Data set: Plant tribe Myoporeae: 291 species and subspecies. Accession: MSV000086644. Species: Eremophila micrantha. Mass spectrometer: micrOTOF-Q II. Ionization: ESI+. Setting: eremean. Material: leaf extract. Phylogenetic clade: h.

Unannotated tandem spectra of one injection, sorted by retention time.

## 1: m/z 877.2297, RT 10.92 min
325.091(12%);325.139(7%);407.110(55%);408.116(15%);731.196(100%);731.456(6%);732.203(61%);732.483(4%);733.205(9%)

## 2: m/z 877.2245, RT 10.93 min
163.037(7%);325.094(6%);407.113(31%);408.113(11%);408.164(6%);570.185(5%);731.193(100%);732.192(61%);733.203(11%);861.363(5%)

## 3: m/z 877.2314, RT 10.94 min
325.089(9%);407.114(52%);408.099(12%);409.101(5%);569.161(4%);731.202(100%);732.198(47%);733.200(20%);848.869(6%)

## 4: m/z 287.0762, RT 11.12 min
91.059(5%);93.076(8%);103.053(9%);107.085(5%);125.024(4%);127.045(6%);131.051(14%);153.022(4%);163.043(6%);168.006(7%);171.114(6%);183.029(100%);184.030(8%);199.126(5%);213.180(4%);285.240(4%)

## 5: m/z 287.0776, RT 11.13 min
103.051(10%);109.100(6%);131.046(21%);181.027(4%);183.030(100%);183.126(5%);184.031(8%);185.035(7%);201.087(4%)

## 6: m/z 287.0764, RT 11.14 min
91.052(6%);103.051(7%);131.049(20%);153.022(5%);159.113(4%);167.034(4%);173.130(5%);181.014(7%);183.028(100%);184.035(10%)

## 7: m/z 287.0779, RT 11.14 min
91.054(7%);104.065(4%);131.051(16%);147.042(5%);153.011(5%);181.039(5%);183.030(100%);184.031(6%)

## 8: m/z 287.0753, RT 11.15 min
67.061(5%);91.049(5%);103.055(5%);131.049(34%);145.098(5%);147.046(8%);147.121(5%);153.023(6%);167.032(8%);173.064(4%);183.030(100%);184.032(8%)

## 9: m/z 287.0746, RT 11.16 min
81.070(4%);103.056(8%);123.015(4%);131.048(17%);147.042(9%);157.098(5%);167.036(17%);167.999(5%);168.034(7%);177.145(6%);181.012(7%);183.029(100%);184.036(7%);227.156(4%)

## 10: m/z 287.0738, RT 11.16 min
69.040(5%);91.052(10%);95.093(5%);103.056(7%);105.032(4%);107.046(5%);119.053(5%);123.009(4%);131.051(26%);137.030(4%);147.042(20%);148.056(6%);153.016(5%);163.151(5%);167.032(45%);173.125(5%);181.042(4%);183.030(100%);183.111(7%);184.029(14%)

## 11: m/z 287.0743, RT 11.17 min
81.070(4%);91.055(9%);103.053(9%);109.129(5%);111.042(6%);119.056(4%);131.048(33%);132.052(6%);147.044(28%);148.052(7%);157.099(6%);164.144(5%);167.035(66%);168.033(9%);181.044(4%);183.029(100%);184.034(11%);185.028(6%)

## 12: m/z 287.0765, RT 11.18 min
67.018(4%);97.069(5%);107.082(5%);119.053(9%);120.051(4%);123.051(4%);131.049(19%);135.109(6%);147.043(42%);149.018(5%);167.034(64%);168.031(4%);181.016(4%);183.030(100%);184.031(13%);185.046(4%);203.129(4%);242.094(5%);254.058(5%);285.070(4%)

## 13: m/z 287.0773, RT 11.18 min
83.083(4%);91.056(4%);105.042(4%);107.050(5%);109.036(5%);119.056(9%);131.046(12%);147.045(56%);148.048(7%);167.034(100%);168.038(5%);169.044(5%);183.029(66%);184.032(5%);243.203(5%);269.258(4%)

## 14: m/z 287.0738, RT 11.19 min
91.052(6%);107.046(12%);108.061(5%);119.050(13%);119.088(7%);131.046(15%);147.045(59%);148.048(9%);167.035(100%);168.058(14%);183.027(60%);187.145(6%);217.037(6%);270.041(5%)

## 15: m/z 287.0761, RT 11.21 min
107.089(4%);109.135(6%);119.050(14%);123.046(4%);147.045(42%);148.046(5%);167.035(100%);168.040(13%);181.076(4%);183.028(26%);184.030(6%);189.056(4%)

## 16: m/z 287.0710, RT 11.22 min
91.058(5%);119.051(9%);119.086(9%);131.052(5%);145.106(5%);147.046(43%);148.046(4%);149.136(6%);167.034(100%);168.040(8%);183.027(22%);183.085(4%);199.142(5%);201.157(8%)

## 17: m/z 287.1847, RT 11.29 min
79.054(30%);81.069(46%);91.056(13%);93.069(28%);95.087(28%);105.070(30%);107.084(18%);109.066(100%);109.098(15%);119.086(19%);121.103(32%);131.086(26%);133.101(29%);135.079(10%);135.118(21%);137.098(9%);143.084(13%);145.100(10%);147.041(12%);147.086(10%);147.115(19%);149.093(37%);157.100(13%);163.113(9%);167.034(13%);173.127(11%);185.130(18%);285.079(14%)

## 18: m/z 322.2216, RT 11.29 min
81.070(25%);93.071(8%);95.089(9%);105.072(11%);107.090(9%);109.066(100%);110.068(10%);111.078(12%);121.102(13%);131.084(16%);133.100(16%);135.118(13%);137.096(10%);143.090(9%);144.089(9%);145.101(10%);149.097(35%);151.112(17%);171.113(9%);175.123(14%);177.130(12%);178.138(9%);209.128(12%);227.142(9%);241.196(12%);251.180(15%);269.192(32%);287.198(21%)

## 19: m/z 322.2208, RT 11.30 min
81.068(20%);91.052(7%);93.069(25%);95.084(17%);105.070(8%);107.083(9%);109.065(100%);110.067(17%);119.083(9%);121.098(7%);123.079(8%);131.084(10%);133.099(18%);149.096(13%);150.099(7%);151.110(19%);159.117(9%);163.112(8%);171.121(8%);173.132(7%);175.119(12%);185.137(7%);187.146(7%);203.148(7%);241.193(7%);251.185(10%);269.191(35%);287.196(14%)

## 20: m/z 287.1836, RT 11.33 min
67.053(8%);69.068(6%);79.053(21%);81.070(46%);91.056(13%);93.069(29%);95.085(22%);105.071(15%);107.086(22%);109.064(100%);119.086(8%);121.099(14%);123.080(9%);131.085(18%);133.103(14%);135.117(11%);137.095(10%);149.095(36%);151.114(12%);159.118(9%);163.117(7%);167.033(8%);171.117(8%);185.097(6%);185.130(7%);251.181(8%);269.206(7%);285.077(13%)

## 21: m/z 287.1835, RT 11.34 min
69.070(6%);79.053(23%);81.071(30%);91.054(10%);93.070(12%);95.049(10%);95.086(15%);105.074(10%);107.086(13%);109.065(100%);109.102(12%);121.100(17%);123.079(8%);129.066(6%);131.085(20%);133.104(9%);135.088(5%);135.116(6%);137.098(6%);143.083(10%);145.100(6%);149.096(34%);151.110(10%);157.104(6%);159.113(6%);167.036(7%);175.110(9%);185.133(8%)

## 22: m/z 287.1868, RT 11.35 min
69.069(8%);79.056(23%);81.069(55%);83.085(8%);91.052(12%);93.072(29%);95.083(19%);105.070(8%);107.088(14%);109.064(100%);110.071(11%);111.083(11%);119.083(12%);121.103(17%);131.084(23%);133.100(21%);137.095(14%);143.084(14%);145.096(14%);147.118(15%);149.096(36%);151.110(12%);159.119(9%);161.128(8%);167.032(14%);171.115(8%);175.175(9%);285.093(8%)

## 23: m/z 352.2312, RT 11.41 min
81.072(25%);93.069(28%);95.086(28%);105.071(42%);107.085(19%);109.100(41%);119.087(38%);121.101(28%);131.091(19%);133.102(38%);145.103(27%);147.116(28%);149.094(21%);157.100(29%);159.118(23%);161.131(20%);175.108(19%);183.117(29%);197.132(21%);205.127(19%);211.143(20%);243.135(20%);253.195(100%);254.199(24%);271.207(23%);281.189(21%);299.200(50%);300.203(19%)

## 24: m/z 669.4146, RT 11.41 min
211.161(4%);253.193(17%);254.207(4%);255.204(6%);271.199(13%);272.234(5%);281.190(8%);299.198(100%);300.204(20%);301.222(6%);317.214(44%);318.221(6%)

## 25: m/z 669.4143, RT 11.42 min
131.083(4%);253.196(18%);255.213(6%);271.206(11%);281.194(10%);299.201(100%);300.206(19%);301.206(7%);317.210(53%);318.217(10%)

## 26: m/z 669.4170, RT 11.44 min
109.101(5%);243.167(5%);253.198(21%);255.211(5%);271.206(16%);281.191(9%);299.201(100%);300.203(21%);301.216(5%);317.210(58%);318.214(13%);318.253(6%)

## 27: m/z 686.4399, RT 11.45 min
253.196(5%);271.202(8%);281.186(4%);299.200(37%);300.204(12%);317.211(100%);318.216(23%);335.224(5%);352.251(13%);353.250(5%)

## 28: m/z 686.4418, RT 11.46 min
271.207(5%);299.199(34%);300.207(6%);317.211(100%);318.215(21%);335.220(6%);352.250(15%)

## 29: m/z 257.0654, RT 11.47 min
103.055(18%);131.049(46%);132.055(6%);153.019(100%);154.021(7%)

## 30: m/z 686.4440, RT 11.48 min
271.204(6%);299.200(23%);300.207(5%);317.211(100%);318.215(15%);335.217(4%);352.248(10%)

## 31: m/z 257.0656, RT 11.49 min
103.055(16%);131.050(40%);132.054(4%);153.018(100%);154.022(9%)

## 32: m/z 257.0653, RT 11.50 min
103.055(18%);131.050(36%);153.019(100%);154.022(6%)

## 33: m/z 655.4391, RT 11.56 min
81.068(9%);95.086(7%);123.119(6%);133.099(7%);135.116(7%);147.117(12%);173.134(8%);187.147(7%);199.145(9%);207.138(13%);217.158(9%);255.208(7%);257.226(21%);267.212(30%);268.244(7%);271.210(15%);273.222(7%);281.190(17%);285.221(95%);286.226(16%);299.202(100%);300.204(25%);301.209(11%);303.232(62%);304.239(13%);317.211(53%);318.212(20%);319.227(13%)

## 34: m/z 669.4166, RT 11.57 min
207.138(6%);271.206(11%);281.191(8%);299.200(100%);300.204(22%);317.211(59%);318.215(12%)

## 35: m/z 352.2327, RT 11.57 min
81.070(45%);91.054(22%);93.070(94%);95.085(58%);105.070(27%);119.087(31%);121.102(38%);131.085(25%);133.100(25%);145.101(35%);147.117(52%);149.095(34%);157.102(49%);159.118(37%);161.132(62%);171.116(22%);175.113(38%);183.118(28%);189.129(35%);197.133(36%);207.134(48%);229.160(21%);243.208(21%);253.195(73%);271.204(77%);281.191(87%);299.199(100%);300.199(23%)

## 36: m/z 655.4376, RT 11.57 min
81.068(9%);105.067(5%);109.101(6%);147.115(12%);149.129(5%);159.117(6%);161.129(7%);177.130(9%);199.154(9%);207.138(12%);211.144(7%);217.158(13%);255.208(5%);257.230(14%);267.210(29%);268.207(6%);271.203(16%);275.230(5%);281.186(16%);285.222(88%);286.225(18%);299.201(100%);300.202(31%);301.207(7%);303.229(83%);304.234(20%);317.211(60%);318.214(16%)

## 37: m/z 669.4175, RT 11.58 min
207.137(6%);271.206(12%);281.190(9%);299.200(100%);300.204(22%);317.211(58%);318.215(12%)

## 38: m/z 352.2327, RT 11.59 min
81.070(42%);93.071(74%);95.086(46%);105.069(30%);107.086(21%);111.080(26%);119.087(29%);121.101(22%);131.085(36%);135.114(20%);137.096(25%);145.100(31%);147.116(41%);157.100(54%);161.132(45%);171.121(20%);175.113(32%);189.128(32%);197.133(36%);207.138(33%);211.148(26%);229.162(22%);253.194(72%);271.205(57%);281.189(90%);282.193(20%);299.200(100%);300.204(23%)

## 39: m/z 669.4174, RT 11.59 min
207.137(6%);271.206(12%);281.189(9%);299.200(100%);300.203(22%);317.211(59%);318.214(13%)

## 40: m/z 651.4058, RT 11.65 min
147.122(6%);161.135(5%);175.112(5%);189.127(4%);207.136(12%);253.199(7%);271.203(21%);281.190(21%);299.201(100%);300.206(24%);317.212(49%);318.214(9%)

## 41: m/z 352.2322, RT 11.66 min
81.070(23%);91.055(20%);93.070(82%);95.086(44%);105.071(39%);119.088(26%);121.102(36%);131.085(30%);133.103(35%);137.097(21%);145.102(29%);147.117(56%);157.101(49%);159.120(28%);161.134(51%);163.111(19%);171.117(25%);175.113(35%);177.127(18%);189.129(35%);197.132(27%);207.139(43%);243.211(19%);253.195(70%);271.208(77%);281.188(85%);299.200(100%);300.207(22%)

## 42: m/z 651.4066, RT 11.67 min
202.012(4%);207.143(14%);229.155(4%);253.195(6%);271.206(19%);272.203(6%);281.187(20%);299.201(100%);300.203(26%);317.213(43%);318.218(13%)

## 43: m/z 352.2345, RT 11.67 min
81.069(27%);93.069(81%);95.086(41%);105.070(38%);107.085(30%);119.085(33%);121.102(33%);131.085(38%);133.102(26%);135.118(24%);145.101(28%);147.117(49%);157.100(41%);159.118(35%);161.132(48%);171.116(24%);175.112(33%);183.117(26%);189.129(36%);197.131(22%);207.136(36%);211.147(28%);253.196(58%);271.204(60%);281.189(77%);282.193(24%);299.201(100%);300.201(29%)

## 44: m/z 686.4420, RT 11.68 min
271.206(4%);299.200(45%);300.202(10%);317.210(100%);318.213(20%);335.221(7%);352.246(30%);353.253(8%)

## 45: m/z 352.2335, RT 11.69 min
81.070(31%);93.070(87%);95.086(51%);105.070(38%);107.084(28%);119.085(37%);121.101(27%);131.087(35%);133.102(30%);135.115(20%);145.102(34%);147.117(53%);157.102(38%);159.119(20%);161.131(49%);175.113(31%);183.116(25%);187.150(21%);189.127(36%);197.135(26%);207.135(29%);211.147(26%);253.195(61%);271.206(71%);281.189(88%);282.195(20%);299.202(100%);300.205(26%)

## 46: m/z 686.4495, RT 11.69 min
271.204(5%);299.201(41%);300.203(9%);317.211(100%);318.215(18%);335.221(6%);352.250(29%);353.250(7%)

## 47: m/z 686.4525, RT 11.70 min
271.205(5%);299.200(45%);300.202(9%);317.210(100%);318.213(20%);335.220(7%);352.247(32%);353.253(7%)

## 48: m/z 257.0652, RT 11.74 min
103.053(16%);107.049(5%);131.049(48%);132.052(6%);153.019(100%);154.023(6%)

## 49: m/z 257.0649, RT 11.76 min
103.055(18%);107.049(5%);131.050(47%);132.051(5%);153.019(100%);154.022(5%)

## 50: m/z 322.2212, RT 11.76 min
81.067(13%);83.083(8%);93.071(9%);95.086(7%);96.088(7%);97.063(9%);105.072(10%);107.090(8%);109.064(100%);111.077(13%);131.084(11%);133.102(17%);135.118(10%);137.102(10%);143.083(9%);149.095(37%);151.114(9%);157.108(9%);163.117(13%);173.132(11%);175.108(18%);177.126(10%);185.129(12%);227.190(8%);241.196(14%);269.191(18%);270.196(10%);287.205(11%)

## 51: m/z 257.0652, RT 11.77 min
103.054(17%);131.049(42%);132.053(4%);153.018(100%);154.022(8%)
